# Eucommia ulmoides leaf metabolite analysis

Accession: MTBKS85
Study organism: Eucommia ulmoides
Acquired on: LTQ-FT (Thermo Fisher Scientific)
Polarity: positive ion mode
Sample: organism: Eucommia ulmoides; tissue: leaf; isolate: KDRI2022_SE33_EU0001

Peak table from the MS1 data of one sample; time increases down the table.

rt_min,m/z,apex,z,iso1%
43.73,916.528,1.1e5,1,53
43.77,874.555,9.5e4,1,63
43.85,932.523,1.7e5,1,45
43.85,937.479,1.2e5,1,51
43.88,689.351,3.3e5,1,48
43.88,684.396,3.1e5,1,36
43.88,649.359,2.2e5,1,45
43.95,376.038,1.1e5,1,15
43.99,761.409,8.2e4,1,28
44.10,235.181,9.0e4,-,-
44.18,235.181,8.2e4,-,-
44.46,376.038,1.1e5,1,18
44.60,376.038,9.5e4,-,-
44.63,1018.597,1.2e5,1,53
44.66,775.425,1.9e5,1,33
44.70,770.470,1.4e5,1,38
44.70,1034.592,1.0e5,1,51
44.77,786.465,2.2e5,1,38
44.77,791.421,1.6e5,1,39
44.92,904.529,1.7e5,1,55
44.92,909.484,1.3e5,1,50
44.96,532.348,2.1e5,1,33
44.96,537.304,9.5e4,1,41
45.16,920.524,1.2e5,1,59
45.16,925.479,8.7e4,1,45
45.20,909.484,1.0e5,1,45
45.24,904.529,1.4e5,1,59
45.37,376.038,8.6e4,1,19
45.41,920.523,1.2e5,1,57
45.41,925.478,8.8e4,1,46
45.52,888.534,1.2e5,1,50
45.52,877.494,1.1e5,1,45
45.59,872.539,9.5e4,-,-
45.73,773.409,1.9e5,1,57
45.73,768.454,1.4e5,1,53
46.06,1018.597,1.3e5,1,51
46.18,1002.602,9.5e4,1,65
46.18,1007.557,9.1e4,1,61
46.34,775.425,3.7e5,1,36
46.37,770.470,3.9e5,1,35
46.37,770.430,8.0e4,1,41
46.44,759.431,4.9e5,1,54
46.44,754.475,3.0e5,1,52
46.44,759.392,1.1e5,1,46
46.44,719.437,1.0e5,1,58
46.44,557.384,9.7e4,1,32
46.48,759.417,1.0e5,1,49
46.62,773.410,1.6e5,1,52
46.83,872.539,1.6e5,1,47
46.83,877.495,1.2e5,1,49
46.94,856.544,2.2e5,1,41
46.94,861.499,2.1e5,1,47
47.02,752.459,1.5e5,1,38
47.05,757.414,4.1e5,1,36
47.11,840.549,8.2e4,1,61
47.15,845.504,1.1e5,1,56
47.38,859.483,1.3e5,1,58
47.66,1123.680,2.3e5,1,70
47.69,854.528,1.2e5,1,49
47.76,742.475,2.1e5,1,41
47.76,747.430,2.0e5,1,39
47.76,758.470,1.2e5,1,55
47.76,763.425,1.1e5,1,48
47.86,621.271,1.5e5,1,45
47.89,843.488,1.8e5,1,46
48.11,842.565,1.1e5,1,45
48.15,847.520,1.4e5,1,48
48.22,856.544,1.0e5,1,42
48.29,843.489,8.6e4,1,45
48.46,779.456,1.3e5,1,36
48.46,905.489,1.2e5,1,55
48.49,841.473,1.4e5,1,40
48.49,900.533,1.1e5,1,48
48.52,840.548,1.5e5,1,52
48.52,845.504,1.4e5,1,62
48.64,859.483,8.9e4,1,54
48.90,829.509,2.1e5,1,40
48.90,841.473,1.3e5,1,48
48.90,771.505,1.2e5,1,36
48.90,824.554,8.7e4,1,49
48.92,843.489,1.8e5,-,-
49.16,838.533,8.5e4,1,51
49.16,844.492,8.5e4,1,28
49.44,986.607,8.1e4,1,56
49.55,822.538,9.4e4,1,54
49.58,827.493,2.6e5,1,56
49.58,841.473,1.5e5,1,46
49.67,754.475,9.1e4,-,-
49.77,759.430,1.6e5,1,52
50.40,609.257,1.2e5,1,35
50.60,810.401,8.8e4,2,89
52.05,609.282,1.2e6,1,24
52.05,810.418,3.8e5,2,88
52.05,304.641,7.8e4,2,19
